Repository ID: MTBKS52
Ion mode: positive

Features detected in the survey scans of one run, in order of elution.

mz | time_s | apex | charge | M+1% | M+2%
723.094 | 234 | 3.4e1 | - | - | -
851.142 | 234 | 1.2e1 | - | - | -
169.049 | 234 | 2.0e1 | - | - | -
385.126 | 235 | 5.5e1 | - | - | -
524.163 | 235 | 4.8e1 | - | - | -
411.201 | 235 | 3.6e1 | - | - | -
442.129 | 235 | 3.5e1 | - | - | -
649.109 | 235 | 2.8e1 | - | - | -
545.037 | 236 | 2.8e1 | - | - | -
111.978 | 236 | 1.1e1 | - | - | -
186.955 | 237 | 2.5e1 | - | - | -
351.162 | 237 | 2.1e1 | - | - | -
215.128 | 237 | 1.6e1 | - | - | -
757.206 | 238 | 2.7e1 | - | - | -
177.056 | 238 | 1.3e1 | - | - | -
291.174 | 239 | 5.0e1 | - | - | -
557.259 | 239 | 4.4e1 | - | - | -
175.150 | 239 | 4.0e1 | - | - | -
596.172 | 240 | 4.0e1 | - | - | -
111.022 | 240 | 2.3e1 | - | - | -
355.073 | 240 | 1.8e1 | - | - | -
338.063 | 240 | 2.8e1 | - | - | -
207.138 | 241 | 3.0e1 | - | - | -
139.024 | 241 | 1.1e1 | - | - | -
112.015 | 241 | 1.1e1 | - | - | -
159.967 | 241 | 1.1e1 | - | - | -
209.155 | 242 | 4.0e1 | - | - | -
191.142 | 242 | 2.8e1 | - | - | -
411.196 | 242 | 3.1e1 | - | - | -
111.984 | 242 | 1.3e1 | - | - | -
660.804 | 243 | 2.0e1 | 2 | 80 | -
664.075 | 244 | 5.1e1 | - | - | -
592.106 | 244 | 4.8e1 | - | - | -
1185.226 | 244 | 3.8e1 | - | - | -
1749.382 | 244 | 2.3e1 | - | - | -
603.111 | 244 | 3.4e1 | - | - | -
1297.208 | 245 | 2.1e1 | - | - | -
727.208 | 245 | 5.6e1 | - | - | -
787.219 | 245 | 2.4e1 | - | - | -
732.047 | 246 | 4.3e1 | - | - | -
1408.188 | 246 | 2.6e1 | - | - | -
322.180 | 247 | 3.6e1 | - | - | -
128.954 | 247 | 4.5e1 | - | - | -
471.090 | 248 | 3.4e1 | - | - | -
773.195 | 249 | 3.3e1 | - | - | -
267.142 | 249 | 1.6e1 | - | - | -
621.062 | 249 | 1.1e1 | - | - | -
619.079 | 250 | 4.7e1 | - | - | -
1129.306 | 250 | 4.4e1 | - | - | -
1182.219 | 250 | 4.4e1 | 1 | 116 | -
592.104 | 250 | 3.9e1 | - | - | -
664.077 | 250 | 3.5e1 | - | - | -
310.031 | 250 | 2.1e1 | - | - | -
1185.227 | 250 | 1.6e1 | - | - | -
664.068 | 250 | 3.5e1 | - | - | -
591.599 | 250 | 1.4e1 | - | - | -
581.160 | 251 | 1.8e1 | - | - | -
141.962 | 251 | 2.5e1 | - | - | -
337.057 | 252 | 1.7e1 | - | - | -
577.153 | 253 | 2.4e1 | - | - | -
648.095 | 253 | 1.2e1 | - | - | -
130.968 | 254 | 5.5e1 | - | - | -
476.304 | 254 | 2.1e1 | - | - | -
362.097 | 256 | 1.5e1 | - | - | -
449.107 | 256 | 2.4e1 | - | - | -
169.976 | 256 | 1.2e1 | - | - | -
618.139 | 257 | 4.7e1 | - | - | -
325.038 | 257 | 1.6e1 | - | - | -
435.229 | 257 | 1.4e1 | - | - | -
650.079 | 258 | 3.9e1 | - | - | -
169.981 | 259 | 1.3e1 | - | - | -
186.959 | 260 | 3.2e1 | - | - | -
577.158 | 260 | 2.6e1 | - | - | -
145.931 | 260 | 1.3e1 | - | - | -
141.960 | 261 | 3.6e1 | - | - | -
112.016 | 261 | 1.6e1 | - | - | -
111.988 | 261 | 1.4e1 | - | - | -
159.965 | 261 | 1.2e1 | - | - | -
737.147 | 261 | 2.2e1 | - | - | -
115.964 | 261 | 1.4e1 | - | - | -
611.166 | 262 | 3.2e1 | - | - | -
111.983 | 262 | 1.9e1 | - | - | -
171.994 | 263 | 1.2e1 | - | - | -
581.145 | 263 | 1.1e1 | - | - | -
518.211 | 264 | 4.1e1 | - | - | -
147.045 | 264 | 2.2e1 | - | - | -
755.178 | 264 | 2.1e1 | - | - | -
337.055 | 264 | 3.6e1 | - | - | -
597.165 | 264 | 2.5e1 | - | - | -
577.145 | 264 | 1.5e1 | - | - | -
771.210 | 265 | 3.6e1 | - | - | -
785.198 | 265 | 3.0e1 | - | - | -
320.075 | 265 | 2.5e1 | - | - | -
791.204 | 265 | 5.5e1 | - | - | -
840.123 | 265 | 4.8e1 | - | - | -
1464.294 | 265 | 3.9e1 | - | - | -
663.121 | 265 | 2.7e1 | - | - | -
1434.356 | 265 | 1.9e1 | - | - | -
1467.308 | 265 | 1.3e1 | - | - | -
373.248 | 266 | 3.0e1 | - | - | -
803.199 | 266 | 2.5e1 | - | - | -
177.054 | 266 | 2.3e1 | - | - | -
219.101 | 266 | 4.2e1 | - | - | -
537.160 | 267 | 3.0e1 | - | - | -
804.106 | 268 | 1.9e1 | - | - | -
209.085 | 268 | 1.7e1 | - | - | -
186.959 | 268 | 2.8e1 | - | - | -
346.232 | 269 | 1.6e1 | - | - | -
736.735 | 269 | 3.0e1 | 3 | 98 | -
496.219 | 270 | 4.1e1 | - | - | -
611.156 | 270 | 3.3e1 | - | - | -
626.187 | 270 | 3.7e1 | - | - | -
771.221 | 270 | 3.6e1 | - | - | -
339.081 | 270 | 1.8e1 | - | - | -
611.169 | 271 | 3.3e1 | - | - | -
823.199 | 271 | 1.4e1 | - | - | -
715.135 | 271 | 3.5e1 | - | - | -
112.014 | 271 | 1.2e1 | - | - | -
112.963 | 271 | 1.1e1 | - | - | -
565.150 | 272 | 3.7e1 | - | - | -
145.931 | 272 | 1.3e1 | - | - | -
117.959 | 272 | 1.1e1 | - | - | -
716.153 | 272 | 1.3e1 | - | - | -
111.021 | 273 | 3.6e1 | - | - | -
128.952 | 274 | 4.6e1 | - | - | -
147.044 | 274 | 1.4e1 | - | - | -
139.023 | 274 | 1.1e1 | - | - | -
632.342 | 275 | 2.0e1 | - | - | -
597.187 | 275 | 1.0e1 | - | - | -
186.960 | 276 | 3.1e1 | - | - | -
789.191 | 276 | 1.2e1 | - | - | -
114.968 | 276 | 1.1e1 | - | - | -
580.181 | 276 | 1.0e1 | - | - | -
683.125 | 277 | 1.3e1 | - | - | -
596.176 | 277 | 1.9e1 | - | - | -
581.152 | 277 | 1.7e1 | - | - | -
115.968 | 277 | 1.3e1 | - | - | -
356.222 | 278 | 2.6e1 | - | - | -
578.161 | 278 | 1.6e1 | - | - | -
159.966 | 278 | 1.1e1 | - | - | -
359.139 | 279 | 2.8e1 | - | - | -
137.059 | 280 | 2.8e1 | - | - | -
171.998 | 280 | 1.2e1 | - | - | -
578.151 | 280 | 1.1e1 | - | - | -
609.185 | 281 | 3.6e1 | - | - | -
577.156 | 283 | 4.2e1 | - | - | -
589.194 | 283 | 2.1e1 | - | - | -
735.907 | 284 | 1.1e1 | - | - | -
557.167 | 284 | 2.4e1 | - | - | -
831.231 | 285 | 4.8e1 | - | - | -
655.188 | 285 | 4.1e1 | 1 | 25 | -
340.078 | 285 | 2.6e1 | - | - | -
153.018 | 285 | 1.0e1 | - | - | -
963.275 | 285 | 1.0e1 | - | - | -
112.015 | 286 | 1.9e1 | - | - | -
186.961 | 286 | 2.8e1 | - | - | -
479.113 | 286 | 2.4e1 | - | - | -
128.952 | 287 | 5.0e1 | - | - | -
565.150 | 291 | 1.5e1 | - | - | -
763.196 | 291 | 4.1e1 | - | - | -
815.206 | 291 | 3.3e1 | - | - | -
417.171 | 291 | 2.3e1 | - | - | -
828.668 | 291 | 1.2e1 | - | - | -
1625.360 | 292 | 4.1e1 | - | - | -
1571.437 | 292 | 2.8e1 | - | - | -
209.151 | 292 | 1.9e1 | - | - | -
824.630 | 292 | 1.2e1 | - | - | -
1595.337 | 293 | 4.8e1 | - | - | -
772.665 | 293 | 3.7e1 | - | - | -
798.159 | 293 | 2.8e1 | - | - | -
785.189 | 293 | 2.3e1 | - | - | -
1563.403 | 293 | 2.2e1 | - | - | -
431.177 | 293 | 1.5e1 | - | - | -
405.074 | 293 | 1.0e1 | - | - | -
770.207 | 293 | 3.7e1 | - | - | -
649.085 | 293 | 2.6e1 | - | - | -
624.275 | 293 | 1.9e1 | - | - | -
578.159 | 293 | 1.5e1 | - | - | -
414.072 | 293 | 1.4e1 | - | - | -
595.162 | 294 | 5.1e1 | - | - | -
625.184 | 294 | 3.4e1 | - | - | -
870.133 | 294 | 1.4e1 | - | - | -
547.122 | 294 | 2.7e1 | - | - | -
625.173 | 294 | 2.3e1 | - | - | -
1478.319 | 294 | 1.3e1 | - | - | -
110.017 | 296 | 1.1e1 | - | - | -
207.066 | 296 | 4.7e1 | - | - | -
175.147 | 296 | 2.4e1 | - | - | -
717.200 | 297 | 4.9e1 | - | - | -
186.958 | 297 | 3.5e1 | - | - | -
567.178 | 298 | 3.0e1 | - | - | -
577.159 | 299 | 5.1e1 | - | - | -
355.118 | 299 | 3.2e1 | - | - | -
273.169 | 299 | 1.5e1 | - | - | -
154.991 | 301 | 1.4e1 | - | - | -
115.962 | 301 | 1.3e1 | - | - | -
534.210 | 301 | 1.3e1 | - | - | -
594.263 | 301 | 3.9e1 | - | - | -
112.016 | 301 | 2.0e1 | - | - | -
171.994 | 301 | 1.4e1 | - | - | -
